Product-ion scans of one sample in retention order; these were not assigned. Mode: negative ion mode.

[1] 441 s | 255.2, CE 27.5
peak_mz 237.0 abundance 100; peak_mz 255.1 abundance 71; peak_mz 245.3 abundance 50; peak_mz 235.9 abundance 41; peak_mz 232.9 abundance 41
peak_mz 211.0 abundance 38; peak_mz 246.1 abundance 22; peak_mz 192.1 abundance 19; peak_mz 233.8 abundance 12; peak_mz 226.1 abundance 10
peak_mz 227.1 abundance 8; peak_mz 238.1 abundance 8; peak_mz 213.2 abundance 7; peak_mz 238.8 abundance 7; peak_mz 112.0 abundance 7
peak_mz 212.0 abundance 7; peak_mz 234.8 abundance 6; peak_mz 192.8 abundance 6; peak_mz 155.1 abundance 5; peak_mz 177.2 abundance 5

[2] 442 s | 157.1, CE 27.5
peak_mz 157.1 abundance 100; peak_mz 113.0 abundance 11; peak_mz 139.0 abundance 4; peak_mz 137.9 abundance 2; peak_mz 101.0 abundance 1
peak_mz 94.8 abundance 1; peak_mz 111.1 abundance 1; peak_mz 116.0 abundance 1; peak_mz 155.1 abundance 1

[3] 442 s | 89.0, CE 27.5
peak_mz 88.9 abundance 100; peak_mz 87.9 abundance 3

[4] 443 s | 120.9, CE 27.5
peak_mz 120.9 abundance 100; peak_mz 77.0 abundance 2; peak_mz 101.0 abundance 1; peak_mz 93.0 abundance 1

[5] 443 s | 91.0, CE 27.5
peak_mz 90.9 abundance 100; peak_mz 58.9 abundance 7; peak_mz 70.9 abundance 5; peak_mz 89.0 abundance 4

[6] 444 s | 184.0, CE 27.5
peak_mz 88.9 abundance 100; peak_mz 165.0 abundance 100; peak_mz 139.0 abundance 78; peak_mz 166.0 abundance 43; peak_mz 139.9 abundance 37
peak_mz 155.2 abundance 21; peak_mz 101.1 abundance 16; peak_mz 109.1 abundance 15; peak_mz 93.0 abundance 12; peak_mz 58.0 abundance 10
peak_mz 137.2 abundance 9; peak_mz 111.2 abundance 8; peak_mz 98.2 abundance 8; peak_mz 184.1 abundance 7; peak_mz 112.0 abundance 7
peak_mz 68.8 abundance 7; peak_mz 163.0 abundance 7; peak_mz 122.3 abundance 6; peak_mz 57.1 abundance 6; peak_mz 124.9 abundance 6

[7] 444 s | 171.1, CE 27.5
peak_mz 171.2 abundance 100; peak_mz 127.0 abundance 29; peak_mz 153.1 abundance 25; peak_mz 160.8 abundance 8; peak_mz 125.0 abundance 8
peak_mz 126.4 abundance 7; peak_mz 154.1 abundance 6; peak_mz 152.1 abundance 6; peak_mz 113.1 abundance 2; peak_mz 111.1 abundance 2
peak_mz 102.5 abundance 1; peak_mz 100.3 abundance 1; peak_mz 128.2 abundance 1

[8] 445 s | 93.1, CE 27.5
peak_mz 92.9 abundance 100

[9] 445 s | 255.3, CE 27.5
peak_mz 237.0 abundance 100; peak_mz 255.3 abundance 75; peak_mz 236.1 abundance 30; peak_mz 246.0 abundance 22; peak_mz 246.8 abundance 20
peak_mz 211.1 abundance 19; peak_mz 237.9 abundance 13; peak_mz 253.8 abundance 9; peak_mz 157.2 abundance 8; peak_mz 212.9 abundance 6
peak_mz 182.9 abundance 5; peak_mz 247.6 abundance 5; peak_mz 192.0 abundance 5; peak_mz 233.0 abundance 5; peak_mz 240.9 abundance 5

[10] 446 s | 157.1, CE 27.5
peak_mz 157.1 abundance 100; peak_mz 138.9 abundance 7; peak_mz 113.1 abundance 5; peak_mz 84.8 abundance 2; peak_mz 126.9 abundance 2
peak_mz 111.2 abundance 1; peak_mz 111.9 abundance 1; peak_mz 95.1 abundance 1; peak_mz 115.0 abundance 1; peak_mz 72.9 abundance 1

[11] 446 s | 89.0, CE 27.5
peak_mz 89.0 abundance 100; peak_mz 59.0 abundance 2

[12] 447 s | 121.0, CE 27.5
peak_mz 120.9 abundance 100; peak_mz 76.9 abundance 3; peak_mz 103.1 abundance 1

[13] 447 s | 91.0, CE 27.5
peak_mz 90.9 abundance 100; peak_mz 59.0 abundance 6; peak_mz 89.0 abundance 5; peak_mz 70.9 abundance 5

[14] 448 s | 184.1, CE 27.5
peak_mz 139.0 abundance 100; peak_mz 165.1 abundance 67; peak_mz 89.0 abundance 36; peak_mz 166.8 abundance 25; peak_mz 166.0 abundance 17
peak_mz 155.9 abundance 17; peak_mz 101.1 abundance 13; peak_mz 155.0 abundance 12; peak_mz 139.9 abundance 10; peak_mz 141.8 abundance 9
peak_mz 141.0 abundance 8; peak_mz 168.1 abundance 5; peak_mz 109.1 abundance 5; peak_mz 121.0 abundance 4; peak_mz 137.1 abundance 4
peak_mz 57.1 abundance 4

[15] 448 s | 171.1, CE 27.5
peak_mz 171.1 abundance 100; peak_mz 127.2 abundance 20; peak_mz 153.0 abundance 13; peak_mz 153.9 abundance 6; peak_mz 126.3 abundance 5
peak_mz 151.9 abundance 4; peak_mz 124.8 abundance 4; peak_mz 149.8 abundance 3; peak_mz 140.9 abundance 3; peak_mz 74.8 abundance 3
peak_mz 71.1 abundance 2; peak_mz 99.0 abundance 1; peak_mz 81.1 abundance 1; peak_mz 83.0 abundance 1; peak_mz 73.0 abundance 1
peak_mz 113.1 abundance 1; peak_mz 101.1 abundance 1

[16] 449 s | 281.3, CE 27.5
peak_mz 272.3 abundance 100; peak_mz 260.0 abundance 84; peak_mz 263.0 abundance 83; peak_mz 237.0 abundance 58; peak_mz 259.4 abundance 53
peak_mz 273.0 abundance 51; peak_mz 262.0 abundance 43; peak_mz 164.9 abundance 40; peak_mz 266.1 abundance 35; peak_mz 271.3 abundance 35
peak_mz 236.0 abundance 34; peak_mz 280.9 abundance 33; peak_mz 254.7 abundance 30; peak_mz 162.8 abundance 18; peak_mz 209.0 abundance 13
peak_mz 265.0 abundance 13; peak_mz 238.8 abundance 13; peak_mz 222.1 abundance 9; peak_mz 249.9 abundance 8; peak_mz 264.0 abundance 8
peak_mz 273.7 abundance 6; peak_mz 213.5 abundance 6; peak_mz 223.8 abundance 5; peak_mz 257.4 abundance 5; peak_mz 111.1 abundance 4

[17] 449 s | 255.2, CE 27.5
peak_mz 236.9 abundance 100; peak_mz 255.1 abundance 80; peak_mz 235.7 abundance 38; peak_mz 245.9 abundance 22; peak_mz 210.9 abundance 20
peak_mz 233.0 abundance 18; peak_mz 233.9 abundance 11; peak_mz 247.0 abundance 9; peak_mz 226.0 abundance 7; peak_mz 242.4 abundance 6
peak_mz 240.7 abundance 5; peak_mz 245.0 abundance 4; peak_mz 157.0 abundance 4

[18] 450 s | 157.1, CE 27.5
peak_mz 157.0 abundance 100; peak_mz 139.2 abundance 7; peak_mz 113.1 abundance 4; peak_mz 138.1 abundance 3; peak_mz 128.0 abundance 3
peak_mz 95.2 abundance 2; peak_mz 84.9 abundance 1; peak_mz 112.1 abundance 1

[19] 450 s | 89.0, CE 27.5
peak_mz 88.9 abundance 100; peak_mz 88.2 abundance 4

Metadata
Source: Rattus norvegicus
Instrument: Thermo Q Exactive Orbitrap
Preparation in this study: Brain hemisphere flash frozen in liquid nitrogen; reversed phase ACE Excel 2 C18-PFP column (100 x 2.1 mm, 2 um); Thermo Q Exactive Orbitrap, positive and negative modes.
Method: negative mode, reversed phase C18-PFP
Material: brain tissue
Sample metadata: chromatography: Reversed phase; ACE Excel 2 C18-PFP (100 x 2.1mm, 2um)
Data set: Cocaine administration and withdrawal
Repository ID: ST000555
